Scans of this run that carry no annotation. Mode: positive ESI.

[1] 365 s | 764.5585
strong (>30%): 623.5036
medium (5-30%): 624.5054 184.0732 373.1016
weak (<5%): 339.2895 337.2761 359.0674 225.0592 177.1139 93.0723 480.9100

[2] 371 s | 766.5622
strong (>30%): 184.0722 625.5105
medium (5-30%): 83.0856 104.1046 624.5047 93.0684 96.0896 583.4717 117.0677 269.2267 626.5244
weak (<5%): 185.1207 623.4901 163.1390 119.0868 85.0998

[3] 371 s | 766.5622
strong (>30%): 625.5123 766.5578 184.0733
medium (5-30%): 624.5017 132.0888 356.2780 623.5006
weak (<5%): 171.1149 253.1958

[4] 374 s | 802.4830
strong (>30%): 802.4792
medium (5-30%): 759.4335 179.9833 184.0685

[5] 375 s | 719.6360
strong (>30%): 184.0740 719.6320
medium (5-30%): 87.0998 104.1046 378.2996 95.0858 86.0940 361.2920 106.0764
weak (<5%): 468.3079

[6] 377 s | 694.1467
strong (>30%): 694.1424
medium (5-30%): 184.0744 400.9853

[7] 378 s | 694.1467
strong (>30%): 694.1414
medium (5-30%): 337.0713 689.3844 506.0553 603.2308
weak (<5%): 415.0411 485.1244

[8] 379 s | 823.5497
strong (>30%): 184.0741 823.5460 764.4713
medium (5-30%): 185.0762 186.0798 765.4769 651.5284 162.9549 86.0949
weak (<5%): 184.0414 763.4654 815.5826 247.2414 640.4847

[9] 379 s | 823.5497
strong (>30%): 823.5476 184.0746
medium (5-30%): 185.0761 162.9535
weak (<5%): 765.4708 764.4661 814.5735

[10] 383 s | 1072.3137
strong (>30%): 355.0692 371.1010 429.0884 281.0493 445.1197
medium (5-30%): 503.1075 372.0988 341.0139 356.0719 73.0479 147.0642 207.0275
weak (<5%): 504.1085 446.1167 1072.3112 295.0998 430.0901 369.1175 519.1399 623.0391 1037.2556 416.0375 282.0445 577.1290 415.0369 266.9954

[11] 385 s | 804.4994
strong (>30%): 804.4934 663.5374
medium (5-30%): 179.9844 221.0783 664.5327 509.3940
weak (<5%): 184.0732 354.2770 663.4775 782.5760 761.4540

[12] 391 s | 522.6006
strong (>30%): 522.5981
medium (5-30%): 298.3480

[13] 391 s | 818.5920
strong (>30%): 677.5495 184.0725 760.5867
medium (5-30%): 678.5529 97.1012 133.0982 568.0500
weak (<5%): 385.2718 761.5986 218.1067 169.1027 157.0988 269.1880 115.0560

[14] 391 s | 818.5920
strong (>30%): 677.5494 760.5836 818.5857 184.0731
medium (5-30%): 678.5567 125.0011 349.3090

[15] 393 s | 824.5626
strong (>30%): 824.5535 765.4870
medium (5-30%): 162.9579 766.4895 510.3518 163.9566
weak (<5%): 664.4200 765.3669 86.0966 542.2938 485.2365 781.4700

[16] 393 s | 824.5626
strong (>30%): 824.5579
medium (5-30%): 765.4812 162.9565
weak (<5%): 184.0737 325.2102 766.4809 783.5629 765.5481

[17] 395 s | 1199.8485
strong (>30%): 537.3953
medium (5-30%): 1199.8401 685.4318 538.3993
weak (<5%): 686.4355

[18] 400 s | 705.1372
strong (>30%): 705.1324
weak (<5%): 317.2841 517.5683 563.5271 89.0791 98.8817

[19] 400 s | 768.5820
strong (>30%): 768.5862 627.5367
medium (5-30%): 709.5082
weak (<5%): 341.3055 628.5385 100.1096 710.5132 310.3108 585.5274 102.1265 629.3452 184.0721

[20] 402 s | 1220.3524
strong (>30%): 355.0710 429.0902 371.1053 445.1228 341.0215
medium (5-30%): 297.0794 942.0182 815.2177 519.1368 372.1051 976.9833 1185.2999 221.0831 415.0383 281.0474 356.0722 503.1055 267.0024 963.2071 73.0469 1187.3923 799.1794 295.1003 147.0640 520.1365 963.2485
weak (<5%): 446.1236 1186.2931

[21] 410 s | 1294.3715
strong (>30%): 355.0688 371.1003 429.0887 281.0498
medium (5-30%): 503.1063 445.1201 221.0807 519.1370 341.0170 295.1028 149.0466 266.9982 430.0873 73.0455 356.0689 247.1542 147.0650
weak (<5%): 577.1154 297.0872 223.0608 577.7232 1021.2126 222.0892 282.0499 824.5897 1037.2566 1037.3470 446.1234

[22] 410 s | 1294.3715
strong (>30%): 371.0996 429.0874 355.0692 445.1197
medium (5-30%): 281.0473 503.1028 221.0839 356.0759 519.1415 577.1293 415.0382 874.1846 963.2615 207.0336 651.1367 372.1003
weak (<5%): 815.2031 1037.2448 430.0809 446.1169 653.5338

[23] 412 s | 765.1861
strong (>30%): 765.1764
medium (5-30%): 283.0465 491.3733 184.0720 185.0763 102.1291 282.0533 149.0632
weak (<5%): 71.0481 624.5101 299.0963 509.0970 360.0583 285.0491 222.0849 354.2814 418.0340 286.0471 73.0456 284.0439 281.0504 507.1037 510.1008 331.9626 623.5220 341.2994 506.1116 343.0222

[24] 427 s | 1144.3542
strong (>30%): 371.1008 355.0695 445.1190 429.0874 281.0513
medium (5-30%): 503.1071 147.0658 341.0183 73.0464 372.1019 1144.3435 519.1343 297.0789 224.0645 324.9841 221.0834 356.0718
weak (<5%): 446.1200 619.5323 282.0498 430.0861 443.0960 758.0154 385.1110

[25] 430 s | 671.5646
strong (>30%): 671.5588
medium (5-30%): 133.0847

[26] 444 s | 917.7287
strong (>30%): 917.7228 373.0963
medium (5-30%): 184.0754 882.7662 599.5021 619.5129 429.0939 578.5250
weak (<5%): 598.4956

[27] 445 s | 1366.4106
strong (>30%): 371.1030 355.0685 429.0888 445.1184 519.1410 281.0499
medium (5-30%): 341.0181 295.0980 446.1197 503.1127 415.0335 430.0943 266.9975 371.1985 593.1545 355.2477 369.0842
weak (<5%): 73.0447 372.1018 297.0844

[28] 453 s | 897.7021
strong (>30%): 897.6935
medium (5-30%): 600.4902
weak (<5%): 617.4567 554.5120

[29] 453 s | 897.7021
strong (>30%): 897.6972
weak (<5%): 303.2273 617.4626 578.5209

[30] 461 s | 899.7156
strong (>30%): 899.7093
medium (5-30%): 355.0703 184.0695 882.7560 602.5126 601.3727 199.1309 600.5075 175.1372
weak (<5%): 881.7333 597.4846 595.4752

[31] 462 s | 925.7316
strong (>30%): 925.7240
medium (5-30%): 73.0451 643.4678
weak (<5%): 135.1170 463.3729 627.5109 601.5092

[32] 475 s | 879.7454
strong (>30%): 879.7423
medium (5-30%): 550.4940 575.5091 579.5229 431.0783 578.5281 577.5172 606.5428
weak (<5%): 535.5145

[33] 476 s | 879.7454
strong (>30%): 879.7410
medium (5-30%): 579.5251 582.5389
weak (<5%): 205.1985

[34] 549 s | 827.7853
strong (>30%): 553.5083 827.7791
medium (5-30%): 164.1431 554.2909 554.5111
weak (<5%): 554.0549

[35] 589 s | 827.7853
strong (>30%): 553.5128
medium (5-30%): 810.2901 240.2355 297.2768 84.0851 305.1795
weak (<5%): 573.4888 552.5142

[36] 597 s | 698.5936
strong (>30%): 429.3026 104.9990 373.1619 62.9915 295.0995 111.1162 682.5502

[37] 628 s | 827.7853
strong (>30%): 553.5108
medium (5-30%): 827.7812 89.0585 102.0930 555.3810 808.2317 747.8292 764.6917

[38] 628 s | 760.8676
strong (>30%): 760.8630
medium (5-30%): 184.0739 285.2797 505.1039

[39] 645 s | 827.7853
strong (>30%): 553.5101
medium (5-30%): 554.5115 138.1346 699.5934 769.4769

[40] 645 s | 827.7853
strong (>30%): 553.5093 827.7859
medium (5-30%): 554.5117 110.1034 750.5537

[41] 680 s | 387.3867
strong (>30%): 296.3317 91.0540
weak (<5%): 297.2129

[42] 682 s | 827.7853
strong (>30%): 553.5104 827.7791
medium (5-30%): 524.4788 810.6735 311.2947 554.5438 481.4273

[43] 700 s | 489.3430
strong (>30%): 489.3396
medium (5-30%): 429.3331

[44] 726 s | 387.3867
strong (>30%): 296.3327 91.0542

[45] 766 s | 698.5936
strong (>30%): 137.1328 375.2894 414.3281 221.0814
medium (5-30%): 681.6114

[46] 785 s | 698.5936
strong (>30%): 97.1018 357.2841 111.1196 279.2278
medium (5-30%): 429.3293

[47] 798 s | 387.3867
strong (>30%): 296.3306 91.0540
weak (<5%): 134.0945 326.3322

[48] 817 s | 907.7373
strong (>30%): 360.3625 388.3942
medium (5-30%): 864.5621 244.9590 429.3286 195.1246 427.0328 561.1791 826.5284 668.8368
weak (<5%): 808.0156 361.3783

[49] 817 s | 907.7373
strong (>30%): 360.3640 388.3922
medium (5-30%): 389.3912 361.3665 268.2984
weak (<5%): 907.7307

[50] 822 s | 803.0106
strong (>30%): 392.9882 515.0079 228.9830 268.9968 474.9919
medium (5-30%): 433.0029 64.9780 516.0098 599.0141 393.9857 620.4724 752.9333
weak (<5%): 434.9693 434.0114

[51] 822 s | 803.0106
strong (>30%): 639.0004 474.9904 556.9976 721.0023 515.0085 392.9876 433.0031 228.9879
medium (5-30%): 270.0042 597.0167 268.9994 680.0159 388.4016 639.9863 306.2807 678.9681 720.4397 721.9952

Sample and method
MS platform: 6560 Q-TOF LC/MS
Study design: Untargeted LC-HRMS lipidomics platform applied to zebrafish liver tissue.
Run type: pooled QC
Project: Lipidomics of zebrafish liver tissues
Tags: lipidomics
Accession: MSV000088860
